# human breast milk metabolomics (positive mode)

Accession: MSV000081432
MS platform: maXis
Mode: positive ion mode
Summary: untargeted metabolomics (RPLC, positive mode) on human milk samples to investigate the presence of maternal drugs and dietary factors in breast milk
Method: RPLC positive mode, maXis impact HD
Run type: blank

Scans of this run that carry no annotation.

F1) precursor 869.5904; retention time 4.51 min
mass:
84.082 102.058 110.073 114.091 120.079 129.102 159.095 167.116 257.110 328.148
Int.:
3130 3130 6044 3957 4653 9999 3391 4065 4087 7563

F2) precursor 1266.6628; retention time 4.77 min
mass:
86.097 126.055 136.077 138.055 159.094 168.065 186.076 204.087 205.090 366.137
Int.:
1860 3200 2561 8139 2210 5073 3864 9999 1932 9047

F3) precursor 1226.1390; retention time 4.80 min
mass:
120.080 126.055 136.076 138.055 168.066 186.077 204.087 274.094 366.138 512.199
Int.:
1687 1489 1847 9027 3403 4575 9999 1675 7909 1716

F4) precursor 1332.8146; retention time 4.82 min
mass:
120.081 126.055 136.077 138.055 168.066 186.077 204.088 292.104 366.140 512.202
Int.:
1695 2365 1682 7817 6474 2986 9999 1633 7773 1975

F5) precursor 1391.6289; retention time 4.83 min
mass:
126.056 136.077 138.054 168.066 186.076 204.087 274.092 366.140 367.143 731.273
Int.:
2800 2942 9262 4885 3637 9999 3230 8744 1819 1792

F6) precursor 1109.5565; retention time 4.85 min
mass:
120.080 129.105 130.065 136.077 138.055 144.066 168.065 186.075 204.088 366.141
Int.:
4233 2430 2088 3427 9999 4243 6313 4270 9359 8881

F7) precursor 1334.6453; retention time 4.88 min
mass:
120.081 126.055 138.055 168.067 186.075 204.087 366.138 367.146 512.193 731.269
Int.:
3154 2090 9745 3086 2851 9999 7939 1728 1680 2226

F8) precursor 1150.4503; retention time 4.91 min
mass:
120.083 126.054 136.075 138.055 159.089 168.064 186.077 204.087 274.094 366.139
Int.:
5278 2044 3088 5854 2059 5087 4514 9999 2250 9145

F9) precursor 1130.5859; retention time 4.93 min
mass:
120.080 136.077 138.055 144.064 168.066 183.115 204.086 274.094 366.137 513.201
Int.:
4235 5297 9999 4235 6005 2401 4409 2795 6074 2539

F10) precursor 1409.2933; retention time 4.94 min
mass:
120.080 136.075 138.055 144.064 168.067 186.076 204.087 292.103 366.140 367.144
Int.:
2534 2428 5869 3166 2398 2578 9999 2323 6952 2112

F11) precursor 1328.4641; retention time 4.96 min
mass:
120.080 126.053 136.074 138.056 168.065 186.073 204.087 226.121 274.090 366.138
Int.:
3462 3091 3430 5507 3918 3513 9999 3379 2585 4780

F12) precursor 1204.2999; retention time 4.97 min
mass:
126.055 129.100 136.074 138.055 168.066 186.074 204.087 211.145 274.095 366.139
Int.:
3891 2881 5419 9999 4128 4646 9481 3139 4838 7201

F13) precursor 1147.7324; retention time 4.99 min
mass:
126.057 129.103 136.076 138.056 168.066 169.133 186.076 204.088 226.118 366.137
Int.:
4216 3559 8686 9999 5478 4355 4614 9369 4497 9716

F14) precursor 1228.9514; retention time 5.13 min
mass:
81.930 120.078 138.055 162.077 183.144 186.077 187.143 204.087 226.117 366.141
Int.:
2324 3340 4218 2715 2051 3906 2070 9999 2832 6855

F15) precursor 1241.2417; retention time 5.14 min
mass:
86.094 126.053 129.101 136.077 138.055 168.066 186.080 191.121 204.086 366.143
Int.:
2920 2966 2942 3977 4851 4736 3012 3471 7494 9999

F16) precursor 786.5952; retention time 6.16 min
mass:
129.101 158.934 184.073 185.068 242.190 270.162 535.286 604.539 636.765 672.724
Int.:
1055 978 9999 1162 1009 948 1330 1040 994 978

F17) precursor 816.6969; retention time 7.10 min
mass:
88.016 143.117 146.981 184.074 185.082 264.268 422.877 483.060 500.786 537.215
Int.:
936 951 859 9999 1778 997 889 1089 905 874

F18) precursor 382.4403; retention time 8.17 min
mass:
119.086 153.023 184.074 189.165 214.253 215.260 226.018 326.806 332.842 382.438
Int.:
1245 1343 1537 1284 2431 1245 1284 1654 1284 9999

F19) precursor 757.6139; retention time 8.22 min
mass:
146.981 184.075 185.076 307.295 363.290 365.306 572.532 573.534 696.537 755.599
Int.:
916 9999 1091 790 1007 671 839 706 986 1049

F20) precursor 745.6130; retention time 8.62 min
mass:
109.103 123.118 125.002 183.811 184.074 185.076 603.539 605.545 606.555 745.611
Int.:
345 291 482 217 9999 1167 260 1059 422 220

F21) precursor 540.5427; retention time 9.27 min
mass:
181.062 256.268 257.269 283.265 284.300 284.818 285.294 311.299 312.305 540.540
Int.:
1306 9999 1648 1338 5180 1431 1493 3498 1835 5180

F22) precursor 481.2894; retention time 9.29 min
mass:
115.093 163.109 184.075 184.890 293.129 296.273 299.065 328.866 430.755 481.290
Int.:
1586 1366 1520 1432 1564 1432 1454 1432 1388 9999

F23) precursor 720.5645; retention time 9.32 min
mass:
81.075 102.064 123.120 184.073 267.269 313.277 579.545 580.548 580.615 581.553
Int.:
1177 1235 1642 4375 1090 1148 9999 4419 1075 1235

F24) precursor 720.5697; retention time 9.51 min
mass:
87.048 95.085 137.136 184.077 193.200 279.271 310.323 579.544 580.553 581.555
Int.:
1731 1227 900 2374 732 742 821 9999 3125 1859

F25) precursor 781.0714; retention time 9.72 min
mass:
87.047 119.102 145.086 146.981 184.078 203.126 389.315 598.570 722.556 723.560
Int.:
9999 2593 2420 2690 2739 4426 6332 7211 7358 2469

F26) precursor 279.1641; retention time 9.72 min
mass:
85.092 121.033 133.022 149.028 150.030 191.088 201.052 218.116 219.062 219.148
Int.:
1229 2015 1181 9999 2739 1684 2047 1638 2110 1323

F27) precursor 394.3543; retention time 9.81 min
mass:
106.066 134.099 135.102 158.967 251.178 252.177 322.259 323.263 324.268 394.355
Int.:
102 2296 215 92 96 94 586 457 92 9999

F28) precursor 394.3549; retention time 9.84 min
mass:
90.979 116.075 116.976 134.100 135.102 149.025 161.019 161.075 323.265 394.354
Int.:
1341 953 859 1811 812 1094 800 917 2412 9999

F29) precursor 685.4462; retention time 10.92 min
mass:
496.278 497.279 498.287 552.337 553.346 609.411 610.406 664.473 665.482 685.447
Int.:
187 193 141 131 201 142 133 184 198 9999

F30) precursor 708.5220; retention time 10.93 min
mass:
439.213 495.275 496.279 551.337 552.338 553.339 607.402 608.406 663.462 664.468
Int.:
1694 7187 2690 9999 2893 1276 9818 4223 9355 3586

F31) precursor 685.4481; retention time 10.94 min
mass:
203.131 496.273 497.282 498.298 553.349 608.408 609.410 610.404 665.479 685.447
Int.:
168 289 264 135 282 156 261 104 186 9999

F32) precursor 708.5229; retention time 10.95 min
mass:
439.214 495.276 496.278 551.337 552.339 607.401 608.406 609.403 663.464 664.465
Int.:
1755 5810 2004 9999 2837 7392 2317 1516 4294 2407

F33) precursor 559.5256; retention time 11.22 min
mass:
148.908 154.021 158.091 172.099 189.053 190.908 311.180 340.992 557.261 559.526
Int.:
288 283 310 306 354 297 310 292 292 9999

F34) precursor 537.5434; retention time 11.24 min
mass:
89.063 281.301 282.283 283.285 284.287 299.310 301.323 310.315 347.983 535.332
Int.:
502 998 9999 1627 462 3830 549 576 475 1105

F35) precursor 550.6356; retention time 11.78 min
mass:
103.018 129.009 153.062 311.221 327.207 401.379 415.245 529.359 548.360 550.634
Int.:
815 939 1077 1063 925 1008 939 842 1146 9999

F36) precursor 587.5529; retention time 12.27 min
mass:
149.016 193.091 267.129 386.192 407.206 473.000 495.704 531.431 565.065 587.557
Int.:
596 653 767 607 596 653 710 710 584 9999

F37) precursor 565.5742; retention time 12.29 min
mass:
102.094 261.833 281.299 282.283 309.325 310.315 311.313 428.213 491.521 563.386
Int.:
1535 1266 4253 8319 2096 9999 3486 1307 1286 3257

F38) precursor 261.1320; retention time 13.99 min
mass:
119.085 121.062 123.044 132.058 133.069 164.108 189.091 206.116 245.158 261.132
Int.:
1439 1273 1160 1108 1149 1449 1677 1407 1573 9999
